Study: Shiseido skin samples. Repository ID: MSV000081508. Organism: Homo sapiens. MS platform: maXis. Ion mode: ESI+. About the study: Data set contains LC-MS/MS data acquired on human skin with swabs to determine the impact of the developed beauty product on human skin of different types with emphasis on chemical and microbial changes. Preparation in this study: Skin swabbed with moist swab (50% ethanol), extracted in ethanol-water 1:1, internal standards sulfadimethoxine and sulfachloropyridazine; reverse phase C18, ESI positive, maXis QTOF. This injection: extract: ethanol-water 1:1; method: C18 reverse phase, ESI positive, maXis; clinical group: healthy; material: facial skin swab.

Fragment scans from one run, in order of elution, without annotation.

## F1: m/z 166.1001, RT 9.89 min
124.0882:85 125.0883:19 141.0696:11 166.0979:100

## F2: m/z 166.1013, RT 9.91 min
80.9449:26 120.0778:32 124.0891:52 125.0720:22 125.1062:26 138.1014:23 149.0910:18 166.0996:100

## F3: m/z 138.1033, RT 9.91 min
98.0633:19 121.0748:10 138.1004:100

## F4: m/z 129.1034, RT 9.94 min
88.0793:27 129.1017:100

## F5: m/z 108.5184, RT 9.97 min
76.9344:14 79.0002:11 87.0054:32 96.0094:31 97.0108:38 97.0275:10 98.0146:100 100.0113:24 100.0328:16 101.0083:16

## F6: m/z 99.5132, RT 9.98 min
80.9374:15 87.0042:23 88.0010:40 88.0236:100 90.9530:17 91.0078:16 97.0074:63

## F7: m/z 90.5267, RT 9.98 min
79.0187:23 79.3394:6 88.0231:100 88.1460:2 88.2610:3 88.5641:1 90.5229:12

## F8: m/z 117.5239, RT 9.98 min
82.0157:83 100.0310:100 102.9723:56 110.9502:25 114.9609:65 115.9644:58

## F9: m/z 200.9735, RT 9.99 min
114.9601:38 137.9648:21 141.9596:26 158.9901:14 171.9653:32 176.9109:28 176.9532:22 176.9789:17 177.9798:74 178.9517:51 179.9740:35 181.9246:25 184.9630:18 184.9820:32 194.9531:21 195.9983:37 197.8208:32 200.9765:100

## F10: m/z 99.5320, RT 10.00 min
77.9981:3 79.0195:27 82.0358:5 82.9948:5 87.0039:21 88.0233:100 88.9940:3 89.0196:4 90.0084:3 91.0266:4 96.0073:5 97.0104:20 97.0292:71 98.0061:9

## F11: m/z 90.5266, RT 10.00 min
79.0178:51 79.1814:1 79.2453:2 79.6297:2 88.0220:100 88.1187:2 88.5214:8 90.5247:8

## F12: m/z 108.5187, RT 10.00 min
79.0204:22 87.0030:100 89.9627:24 90.9445:57 97.1129:3 98.0111:66 98.9756:8 100.0352:24 101.0062:3 106.0186:24

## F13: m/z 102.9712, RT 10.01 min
79.0178:22 80.0162:14 84.9598:100 88.0225:25 91.0288:13 93.9714:16 97.0298:12 99.0258:8 100.0299:12 102.9704:40
